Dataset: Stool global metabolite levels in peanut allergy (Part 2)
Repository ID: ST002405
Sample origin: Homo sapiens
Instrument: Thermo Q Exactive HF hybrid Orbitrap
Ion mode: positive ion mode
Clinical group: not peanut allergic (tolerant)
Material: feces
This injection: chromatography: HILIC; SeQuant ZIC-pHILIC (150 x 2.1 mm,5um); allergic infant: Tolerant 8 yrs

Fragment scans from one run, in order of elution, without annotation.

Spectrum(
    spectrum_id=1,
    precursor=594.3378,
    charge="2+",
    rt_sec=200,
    mz=[55.0551, 120.0810, 136.0758, 137.0796, 180.1022, 197.1065, 210.1145, 211.1228, 212.1271, 224.1297, 225.1373, 226.1429, 269.1285, 270.1320, 271.1418, 343.1655, 344.1717, 345.1764, 468.2488, 469.2533, 470.2599, 594.3369],
    I=[2, 2, 9, 2, 4, 3, 3, 16, 12, 4, 8, 6, 7, 7, 2, 10, 40, 35, 4, 14, 6, 100]
)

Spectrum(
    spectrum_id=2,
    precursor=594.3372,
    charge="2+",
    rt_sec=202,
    mz=[55.0552, 120.0812, 136.0758, 137.0790, 180.1021, 197.1067, 210.1143, 211.1228, 212.1269, 213.1339, 224.1299, 225.1376, 226.1423, 269.1287, 270.1323, 343.1653, 344.1716, 345.1762, 468.2495, 469.2532, 470.2605, 594.3368],
    I=[2, 2, 7, 2, 4, 3, 3, 14, 11, 2, 3, 7, 5, 6, 6, 11, 42, 37, 4, 15, 6, 100]
)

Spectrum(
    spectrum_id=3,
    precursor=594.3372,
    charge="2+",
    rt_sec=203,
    mz=[55.0552, 120.0811, 136.0759, 137.0791, 180.1020, 197.1059, 210.1140, 211.1229, 212.1271, 224.1298, 225.1374, 226.1422, 269.1284, 270.1325, 271.1414, 343.1650, 344.1718, 345.1764, 468.2498, 469.2534, 470.2604, 594.3370],
    I=[2, 3, 8, 3, 4, 3, 2, 16, 12, 4, 8, 5, 6, 7, 2, 10, 41, 38, 4, 15, 6, 100]
)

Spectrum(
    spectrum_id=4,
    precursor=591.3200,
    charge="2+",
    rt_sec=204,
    mz=[120.0812, 136.0758, 164.0702, 196.0995, 210.1151, 211.1230, 223.1230, 224.1307, 225.1388, 239.1539, 269.1280, 283.1443, 343.1653, 344.1722, 466.2337, 467.2402, 591.3178],
    I=[2, 22, 3, 5, 7, 19, 4, 7, 8, 6, 3, 3, 91, 2, 12, 5, 100]
)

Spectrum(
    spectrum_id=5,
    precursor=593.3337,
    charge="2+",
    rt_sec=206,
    mz=[55.0551, 120.0811, 136.0758, 180.1020, 196.0992, 197.1070, 210.1148, 211.1230, 212.1306, 224.1306, 225.1384, 239.1543, 269.1284, 270.1355, 283.1443, 285.1597, 303.1699, 343.1653, 344.1729, 468.2495, 469.2573, 593.3331],
    I=[3, 4, 14, 6, 3, 5, 6, 27, 5, 7, 13, 3, 14, 3, 3, 3, 3, 25, 66, 17, 6, 100]
)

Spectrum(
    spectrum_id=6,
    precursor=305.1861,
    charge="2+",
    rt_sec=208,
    mz=[107.0736, 120.0811, 121.0889, 180.1021],
    I=[2, 18, 15, 100]
)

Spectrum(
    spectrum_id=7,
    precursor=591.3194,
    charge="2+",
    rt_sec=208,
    mz=[120.0812, 136.0758, 164.0706, 196.0992, 209.1068, 210.1150, 211.1230, 223.1229, 224.1310, 225.1384, 239.1543, 269.1287, 283.1435, 343.1653, 466.2337, 467.2411, 591.3181],
    I=[2, 22, 3, 5, 2, 8, 19, 4, 7, 8, 6, 3, 2, 100, 11, 5, 96]
)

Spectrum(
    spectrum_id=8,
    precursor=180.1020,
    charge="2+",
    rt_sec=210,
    mz=[91.0548, 103.0544, 106.0656, 107.0736, 120.0811, 121.0656, 121.0889, 134.0965, 138.0919, 162.0912, 180.1020],
    I=[1, 1, 5, 3, 26, 4, 17, 1, 2, 3, 100]
)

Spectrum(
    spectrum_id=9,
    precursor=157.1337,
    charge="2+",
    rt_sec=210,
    mz=[55.0551, 58.0295, 58.0660, 59.0693, 75.0560, 82.2131, 83.0862, 85.9916, 86.0970, 100.1128, 157.1335],
    I=[14, 4, 5, 3, 44, 1, 11, 1, 3, 8, 100]
)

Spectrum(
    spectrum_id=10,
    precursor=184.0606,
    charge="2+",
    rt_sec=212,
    mz=[65.0394, 92.0501, 110.0606, 120.0446, 138.0550, 148.0394, 166.0500, 184.0605],
    I=[7, 5, 2, 3, 4, 44, 100, 48]
)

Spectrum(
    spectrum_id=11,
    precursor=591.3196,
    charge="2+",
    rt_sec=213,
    mz=[120.0810, 136.0758, 164.0707, 196.0993, 209.1064, 210.1149, 211.1230, 223.1224, 224.1309, 225.1386, 239.1542, 269.1270, 283.1438, 343.1653, 466.2336, 467.2408, 591.3179],
    I=[2, 25, 4, 5, 2, 9, 22, 3, 8, 8, 6, 3, 2, 93, 11, 5, 100]
)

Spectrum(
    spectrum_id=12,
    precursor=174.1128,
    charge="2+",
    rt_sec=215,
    mz=[57.0707, 72.0452, 72.0816, 85.0655, 86.0970, 90.0556, 114.0918, 118.0866, 128.1072, 156.1021, 174.1122],
    I=[37, 10, 7, 35, 5, 100, 6, 4, 5, 34, 6]
)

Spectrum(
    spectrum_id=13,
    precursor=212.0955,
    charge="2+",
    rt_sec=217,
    mz=[58.0660, 59.0499, 70.0659, 72.0817, 77.9393, 78.0283, 81.0339, 86.3588, 88.0762, 89.0602, 90.0919, 107.8723, 123.0112, 124.0759, 131.0736, 133.0861, 134.1045, 194.0821, 194.1189, 195.1229, 209.0888, 212.0951],
    I=[5, 1, 1, 4, 1, 1, 1, 1, 1, 5, 3, 1, 3, 2, 1, 3, 1, 1, 1, 7, 1, 100]
)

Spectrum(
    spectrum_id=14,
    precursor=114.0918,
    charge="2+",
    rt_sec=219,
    mz=[55.0550, 67.0551, 68.0502, 69.0707, 70.0659, 79.0549, 96.0813, 97.0653, 114.0917],
    I=[1, 1, 1, 5, 1, 7, 5, 2, 100]
)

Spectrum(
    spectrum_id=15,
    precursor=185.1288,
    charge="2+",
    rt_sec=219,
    mz=[55.0551, 70.0660, 72.0816, 77.9426, 83.0863, 86.0972, 98.0605, 100.0765, 121.1019, 125.1075, 126.0916, 143.1178, 149.0430, 167.0537, 185.1289],
    I=[10, 6, 9, 2, 7, 15, 29, 3, 3, 26, 100, 15, 10, 19, 51]
)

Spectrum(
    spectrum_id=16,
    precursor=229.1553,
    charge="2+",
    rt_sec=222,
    mz=[69.0706, 70.0660, 78.6159, 81.0708, 82.2461, 84.0816, 86.0971, 88.0764, 91.0547, 116.0710, 133.1016, 147.1172, 151.1119, 153.2763, 175.1120, 193.1216, 211.1320, 229.1550],
    I=[3, 33, 2, 3, 2, 6, 57, 3, 3, 100, 10, 2, 7, 2, 2, 10, 11, 37]
)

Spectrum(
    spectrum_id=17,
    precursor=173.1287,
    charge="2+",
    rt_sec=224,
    mz=[72.0452, 72.0816, 86.0972, 100.0760, 102.0377, 113.0711, 113.1075, 114.0916, 131.1181, 173.1285],
    I=[5, 38, 2, 4, 5, 5, 7, 100, 75, 38]
)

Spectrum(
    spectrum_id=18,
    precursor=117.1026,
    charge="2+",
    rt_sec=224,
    mz=[72.0452, 74.0972, 78.2789, 78.2947, 81.7984, 81.8150, 85.5232, 85.5603, 85.5786, 100.0762, 107.8836, 117.1025],
    I=[47, 100, 3, 2, 3, 3, 2, 2, 3, 63, 2, 44]
)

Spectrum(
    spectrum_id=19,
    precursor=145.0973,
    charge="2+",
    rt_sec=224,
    mz=[70.0660, 85.2150, 88.0764, 114.0553, 131.4231, 145.0974],
    I=[13, 2, 100, 3, 3, 11]
)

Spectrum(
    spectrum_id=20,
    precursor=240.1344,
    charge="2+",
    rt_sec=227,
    mz=[56.0504, 68.0504, 70.0660, 78.3822, 83.0611, 89.0604, 95.0611, 96.0688, 97.0767, 109.0765, 116.0709, 121.7806, 124.0871, 126.0551, 126.1033, 153.0664, 170.0925, 194.0812, 194.1295, 196.1456, 222.1269, 240.1349],
    I=[2, 5, 8, 2, 14, 1, 4, 8, 4, 23, 8, 2, 58, 1, 2, 2, 43, 12, 15, 4, 9, 100]
)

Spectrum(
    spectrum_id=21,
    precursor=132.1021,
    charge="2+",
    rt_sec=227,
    mz=[57.0344, 58.0660, 71.5784, 72.0816, 74.6338, 76.0764, 77.9385, 77.9748, 78.0556, 78.0871, 81.4352, 81.5427, 85.1790, 85.2879, 85.2940, 86.0970, 89.1863, 89.3372, 93.6460, 114.0918, 121.7799, 132.1023],
    I=[18, 100, 5, 7, 5, 71, 18, 5, 5, 5, 6, 7, 6, 8, 6, 83, 6, 5, 6, 40, 6, 25]
)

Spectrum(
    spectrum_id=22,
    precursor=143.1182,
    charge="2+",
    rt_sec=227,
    mz=[55.0551, 61.0405, 77.7682, 77.8065, 77.8366, 77.8421, 77.8475, 77.9117, 81.3360, 81.4159, 83.0862, 85.0695, 85.0767, 85.0825, 85.1563, 86.3658, 93.3753, 93.4397, 107.8837, 108.4058, 143.1180, 153.1371],
    I=[22, 52, 2, 2, 2, 3, 2, 2, 2, 2, 23, 2, 2, 2, 2, 2, 2, 2, 2, 2, 100, 2]
)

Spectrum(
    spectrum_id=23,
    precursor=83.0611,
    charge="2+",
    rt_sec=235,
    mz=[55.0552, 58.9338, 64.3831, 69.6508, 69.8180, 70.6942, 72.5555, 72.6761, 72.7431, 75.6985, 75.8028, 77.9383, 79.0241, 79.0501, 79.0947, 79.1477, 79.1548, 83.0610, 86.3879, 86.4908, 90.4638, 90.6202],
    I=[3, 2, 2, 2, 2, 2, 2, 2, 2, 2, 2, 2, 2, 2, 2, 2, 2, 100, 1, 2, 2, 2]
)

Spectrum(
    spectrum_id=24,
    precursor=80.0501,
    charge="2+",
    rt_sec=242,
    mz=[53.0395, 80.0502],
    I=[1, 100]
)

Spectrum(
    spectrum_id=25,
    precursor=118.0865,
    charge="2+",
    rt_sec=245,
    mz=[58.0660, 72.0815, 72.9063, 76.0462, 76.0765, 79.3985, 86.3661, 100.0761, 107.8842, 118.0868],
    I=[100, 23, 2, 2, 31, 2, 2, 28, 3, 9]
)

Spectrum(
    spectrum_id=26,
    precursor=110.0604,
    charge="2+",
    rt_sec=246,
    mz=[67.0424, 82.0658, 85.9136, 92.0499, 110.0604, 112.0400, 121.7946],
    I=[2, 4, 1, 1, 100, 1, 1]
)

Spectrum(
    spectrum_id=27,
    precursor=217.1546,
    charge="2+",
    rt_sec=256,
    mz=[55.0551, 72.0815, 118.0865, 171.1492, 217.1546],
    I=[12, 100, 6, 3, 11]
)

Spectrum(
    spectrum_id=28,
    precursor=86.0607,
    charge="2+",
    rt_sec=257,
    mz=[69.0342, 86.0607],
    I=[5, 100]
)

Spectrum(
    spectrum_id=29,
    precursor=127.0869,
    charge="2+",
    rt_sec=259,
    mz=[68.0503, 82.0657, 95.0610, 96.0687, 97.0765, 109.0764, 127.0868],
    I=[5, 1, 3, 19, 1, 26, 100]
)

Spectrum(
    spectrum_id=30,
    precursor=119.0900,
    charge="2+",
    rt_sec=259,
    mz=[58.0660, 59.0694, 70.6902, 76.0764, 77.0798, 77.7538, 77.8109, 77.9017, 77.9360, 80.9231, 81.4902, 85.0454, 85.3417, 85.3535, 91.0548, 93.5545, 94.0878, 96.2188, 101.0796, 107.8720, 117.0707, 119.0866],
    I=[74, 100, 3, 27, 40, 3, 3, 3, 5, 3, 3, 3, 3, 3, 5, 4, 3, 4, 61, 4, 3, 20]
)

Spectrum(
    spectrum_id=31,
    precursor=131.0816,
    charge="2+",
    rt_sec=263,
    mz=[70.0295, 70.0659, 88.0764, 114.0550, 131.0815],
    I=[3, 17, 100, 4, 10]
)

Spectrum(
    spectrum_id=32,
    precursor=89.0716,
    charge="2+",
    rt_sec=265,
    mz=[72.0452, 89.0716],
    I=[100, 13]
)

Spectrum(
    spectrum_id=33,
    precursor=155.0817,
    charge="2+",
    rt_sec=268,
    mz=[65.0393, 68.0503, 80.0503, 82.0655, 92.0501, 94.0535, 95.0605, 98.9844, 107.0616, 108.0686, 109.0764, 110.0605, 111.0445, 114.0914, 124.0631, 125.0712, 137.0710, 155.0815],
    I=[2, 1, 4, 6, 2, 2, 4, 4, 4, 11, 14, 7, 5, 3, 3, 16, 66, 100]
)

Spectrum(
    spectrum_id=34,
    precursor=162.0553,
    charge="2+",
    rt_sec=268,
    mz=[54.1239, 75.3759, 75.4730, 75.4990, 75.5036, 77.9374, 78.6847, 78.7147, 78.7929, 78.8208, 82.2577, 82.3323, 86.1526, 89.0393, 99.0689, 116.0498, 131.4950, 144.0447, 144.1015, 144.1212, 153.3942, 162.0551],
    I=[1, 1, 1, 1, 1, 1, 1, 1, 1, 1, 1, 1, 1, 2, 1, 20, 1, 9, 1, 1, 1, 100]
)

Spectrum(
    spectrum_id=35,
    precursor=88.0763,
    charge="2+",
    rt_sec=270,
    mz=[54.1236, 59.9912, 69.2671, 70.0659, 72.5157, 72.5796, 72.8176, 75.7248, 77.9384, 79.0241, 79.0345, 79.0512, 82.8108, 88.0763, 96.2202, 100.2009, 107.8740],
    I=[1, 5, 1, 27, 1, 2, 1, 1, 1, 1, 1, 2, 1, 100, 1, 1, 1]
)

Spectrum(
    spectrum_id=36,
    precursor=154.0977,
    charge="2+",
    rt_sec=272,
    mz=[68.0503, 83.0611, 95.0610, 108.0812, 112.0873, 126.0917, 136.0869, 154.0979],
    I=[5, 2, 100, 2, 20, 5, 21, 56]
)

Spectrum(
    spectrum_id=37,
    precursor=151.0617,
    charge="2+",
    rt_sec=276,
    mz=[69.0455, 81.0455, 89.0605, 97.0402, 108.0434, 108.0562, 109.0277, 124.0508, 136.0382, 151.0617],
    I=[1, 4, 1, 1, 1, 1, 1, 2, 4, 100]
)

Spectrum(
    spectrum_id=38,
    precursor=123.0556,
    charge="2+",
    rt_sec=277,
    mz=[53.0395, 78.0346, 80.0502, 96.0450, 106.0293, 123.0555],
    I=[1, 2, 24, 7, 1, 100]
)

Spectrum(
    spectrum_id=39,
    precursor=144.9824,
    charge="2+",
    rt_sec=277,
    mz=[62.9299, 99.0446, 103.9563, 121.9664, 144.9825, 152.8920],
    I=[45, 2, 6, 100, 10, 3]
)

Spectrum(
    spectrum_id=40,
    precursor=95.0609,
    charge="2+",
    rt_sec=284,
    mz=[51.1628, 56.3907, 58.9342, 64.3647, 68.0503, 75.8308, 77.9405, 78.7295, 79.2300, 79.3422, 82.5743, 82.6586, 86.3605, 86.3665, 86.5336, 95.0610, 107.8753],
    I=[1, 1, 1, 1, 19, 1, 1, 1, 2, 1, 1, 2, 2, 1, 1, 100, 1]
)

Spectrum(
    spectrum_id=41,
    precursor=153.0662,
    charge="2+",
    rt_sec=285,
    mz=[53.0394, 54.1263, 65.0393, 67.0428, 75.9725, 79.0551, 79.1714, 79.3423, 79.3476, 80.0501, 82.0658, 82.9115, 92.0500, 96.0451, 96.2240, 107.8788, 108.0448, 110.0606, 122.0241, 126.0550, 136.0395, 153.0659],
    I=[2, 1, 1, 1, 1, 1, 1, 1, 1, 3, 1, 1, 8, 2, 1, 1, 6, 8, 1, 7, 5, 100]
)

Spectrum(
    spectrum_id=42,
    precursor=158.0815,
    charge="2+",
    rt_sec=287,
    mz=[56.0504, 84.0450, 99.0448, 112.0764, 116.0708, 140.0701, 158.0820],
    I=[4, 100, 6, 4, 6, 6, 14]
)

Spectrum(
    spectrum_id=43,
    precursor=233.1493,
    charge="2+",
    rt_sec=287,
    mz=[69.0707, 74.0609, 86.0971, 88.0765, 120.0661, 132.1020, 187.1447, 215.1400, 233.1501],
    I=[3, 17, 100, 2, 4, 5, 5, 5, 18]
)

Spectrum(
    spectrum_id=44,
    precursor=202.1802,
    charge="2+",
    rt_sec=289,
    mz=[57.0710, 58.0660, 62.0609, 72.8318, 75.9538, 79.1809, 79.2826, 79.2907, 79.3837, 79.3896, 81.0704, 82.7651, 83.0862, 84.0813, 85.0654, 86.0971, 86.6646, 102.0918, 110.3298, 121.7806, 184.0964, 202.1803],
    I=[2, 3, 8, 1, 1, 1, 1, 1, 1, 1, 1, 1, 1, 5, 3, 3, 1, 22, 1, 1, 1, 100]
)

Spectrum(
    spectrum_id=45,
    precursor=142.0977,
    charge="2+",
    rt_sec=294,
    mz=[57.0342, 58.0660, 68.0505, 69.0342, 70.0659, 71.0500, 72.0450, 72.0816, 86.0606, 96.0813, 98.0606, 100.0761, 114.1030, 124.0759, 142.0980],
    I=[5, 13, 3, 11, 22, 4, 7, 85, 17, 7, 100, 6, 18, 9, 94]
)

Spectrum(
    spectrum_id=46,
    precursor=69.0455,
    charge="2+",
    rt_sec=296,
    mz=[69.0455],
    I=[100]
)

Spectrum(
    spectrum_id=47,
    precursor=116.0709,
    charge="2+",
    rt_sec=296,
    mz=[55.0187, 55.0551, 56.0504, 57.0344, 70.0659, 71.0499, 98.0605, 99.0443, 107.8759, 116.0709],
    I=[17, 7, 2, 3, 27, 8, 38, 2, 1, 100]
)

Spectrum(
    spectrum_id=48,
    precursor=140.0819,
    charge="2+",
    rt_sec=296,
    mz=[70.0659, 75.2593, 78.5141, 82.1119, 86.3549, 89.9299, 94.0653, 94.2328, 94.2511, 96.2189, 103.8927, 109.0530, 112.0759, 112.0871, 121.7751, 122.0603, 130.9775, 140.0818, 152.7607],
    I=[30, 1, 1, 1, 1, 1, 1, 1, 1, 1, 1, 1, 3, 8, 1, 1, 1, 100, 1]
)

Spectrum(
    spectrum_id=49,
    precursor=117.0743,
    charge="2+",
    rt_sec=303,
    mz=[55.0187, 55.0552, 56.0221, 56.0585, 57.0344, 57.0537, 58.0378, 70.0659, 71.0693, 72.0534, 75.1644, 77.9519, 78.4474, 78.4550, 78.4712, 81.9698, 85.7413, 89.7726, 94.1023, 99.0639, 100.0474, 117.0745],
    I=[10, 1, 15, 8, 3, 1, 1, 5, 18, 6, 1, 1, 1, 1, 1, 1, 1, 1, 1, 37, 1, 100]
)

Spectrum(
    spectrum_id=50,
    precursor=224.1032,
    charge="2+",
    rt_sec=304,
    mz=[95.0499, 112.0509, 114.0666, 122.0607, 160.1117, 164.0825, 178.1227, 206.0928],
    I=[3, 23, 5, 3, 2, 8, 6, 100]
)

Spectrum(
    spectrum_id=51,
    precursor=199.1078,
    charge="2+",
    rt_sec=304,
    mz=[54.1274, 66.0346, 70.0659, 74.9174, 81.6084, 85.3583, 85.3995, 86.3628, 96.2274, 107.0611, 108.0685, 119.0605, 121.0762, 121.7854, 133.0762, 135.0916, 137.0706, 151.0867, 163.0865, 181.0976, 181.6963, 199.1079],
    I=[2, 2, 9, 2, 2, 2, 2, 3, 2, 2, 4, 3, 18, 2, 7, 11, 2, 2, 48, 55, 3, 100]
)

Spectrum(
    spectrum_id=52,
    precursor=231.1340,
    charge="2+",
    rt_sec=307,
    mz=[55.0187, 55.0551, 70.0659, 98.0606, 98.0970, 112.0758, 116.0709, 231.1344],
    I=[5, 2, 8, 7, 2, 2, 100, 3]
)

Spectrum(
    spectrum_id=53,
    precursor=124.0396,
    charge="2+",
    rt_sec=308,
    mz=[53.0395, 78.0346, 80.0502, 96.0449, 124.0396],
    I=[1, 4, 13, 7, 100]
)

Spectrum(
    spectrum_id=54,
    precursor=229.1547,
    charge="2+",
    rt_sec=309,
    mz=[69.0708, 70.0659, 71.0500, 79.2315, 86.0971, 110.0602, 116.0709, 133.1015, 151.0866, 193.1221, 211.1082, 229.1548],
    I=[4, 100, 2, 2, 57, 2, 100, 5, 2, 3, 8, 65]
)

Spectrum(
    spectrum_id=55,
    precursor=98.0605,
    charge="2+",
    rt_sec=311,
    mz=[55.0187, 55.0551, 69.8399, 70.0659, 72.7636, 72.7764, 75.9069, 75.9123, 77.9444, 79.2249, 79.2437, 79.2695, 79.3302, 82.7680, 82.8626, 86.5866, 86.6371, 90.6608, 90.6833, 98.0606, 107.8830, 110.3251],
    I=[36, 20, 2, 43, 2, 2, 2, 3, 3, 2, 2, 2, 2, 2, 2, 2, 2, 3, 2, 100, 2, 2]
)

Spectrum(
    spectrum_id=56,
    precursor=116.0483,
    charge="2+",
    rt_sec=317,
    mz=[55.0187, 55.0551, 56.0504, 57.0343, 69.0342, 70.0659, 71.0499, 98.0605],
    I=[60, 25, 6, 14, 2, 59, 16, 100]
)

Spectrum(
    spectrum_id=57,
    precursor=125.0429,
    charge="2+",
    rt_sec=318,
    mz=[78.0345, 79.0378, 80.0503, 81.0535, 96.0453, 97.0483, 107.0609, 125.0432],
    I=[1, 2, 3, 11, 2, 7, 4, 100]
)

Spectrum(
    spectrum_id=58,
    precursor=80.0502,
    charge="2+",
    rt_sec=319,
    mz=[53.0395, 80.0502, 96.0448],
    I=[1, 100, 1]
)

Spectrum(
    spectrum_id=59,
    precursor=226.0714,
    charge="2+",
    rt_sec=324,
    mz=[68.0503, 82.0659, 83.0611, 84.0451, 93.0454, 95.0610, 96.0688, 97.0292, 109.0764, 110.0717, 124.0874, 152.0708, 153.0665, 156.0768, 170.0927, 180.0656, 180.1133, 182.1284, 208.0607, 208.1111, 209.0933, 226.0712],
    I=[5, 5, 9, 5, 4, 6, 9, 5, 23, 54, 15, 9, 4, 44, 13, 34, 24, 6, 9, 8, 4, 100]
)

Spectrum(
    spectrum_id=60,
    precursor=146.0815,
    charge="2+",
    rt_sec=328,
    mz=[56.8016, 57.0342, 58.9957, 72.0451, 72.8305, 75.9432, 79.1392, 79.1900, 79.2766, 82.8402, 86.0606, 86.3595, 90.0556, 91.0551, 100.0220, 110.3005, 128.0497, 128.0708, 129.0439, 146.0807, 154.2687, 156.3647],
    I=[4, 10, 6, 7, 4, 4, 5, 4, 5, 4, 6, 6, 40, 7, 9, 4, 100, 23, 4, 11, 4, 4]
)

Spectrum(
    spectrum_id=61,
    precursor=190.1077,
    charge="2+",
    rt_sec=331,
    mz=[57.0709, 67.0551, 70.0659, 72.0815, 73.0848, 79.2550, 84.0814, 85.0654, 86.0608, 86.0971, 87.1001, 102.0918, 112.0762, 116.0498, 126.1278, 144.1020, 144.1382, 148.0972, 162.0552, 172.0970, 172.1334, 190.1074],
    I=[5, 10, 4, 18, 16, 4, 26, 25, 8, 11, 7, 24, 5, 10, 10, 100, 49, 20, 19, 25, 4, 39]
)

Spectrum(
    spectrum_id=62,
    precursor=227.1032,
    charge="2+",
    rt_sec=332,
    mz=[70.0659, 78.1969, 78.2649, 84.0450, 84.0816, 85.4553, 85.4647, 98.5113, 110.0720, 111.0752, 121.7828, 125.0714, 140.0706, 156.0771, 157.0806, 181.0702, 181.0974, 186.0763, 199.1073, 209.0921, 210.0764, 227.1028],
    I=[61, 3, 3, 23, 2, 2, 2, 2, 8, 7, 2, 3, 2, 4, 6, 5, 37, 3, 3, 100, 6, 45]
)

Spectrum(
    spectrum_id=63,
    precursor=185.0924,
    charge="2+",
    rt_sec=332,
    mz=[70.0660, 77.8778, 77.9470, 81.0454, 86.0970, 89.2109, 93.0452, 94.0526, 94.0656, 95.0606, 107.0607, 107.8858, 111.0556, 119.0604, 121.0761, 125.0707, 137.0710, 139.0865, 149.0710, 167.0816, 181.2060, 185.0922],
    I=[3, 2, 2, 2, 6, 2, 2, 2, 7, 7, 10, 2, 2, 2, 14, 3, 10, 10, 44, 66, 2, 100]
)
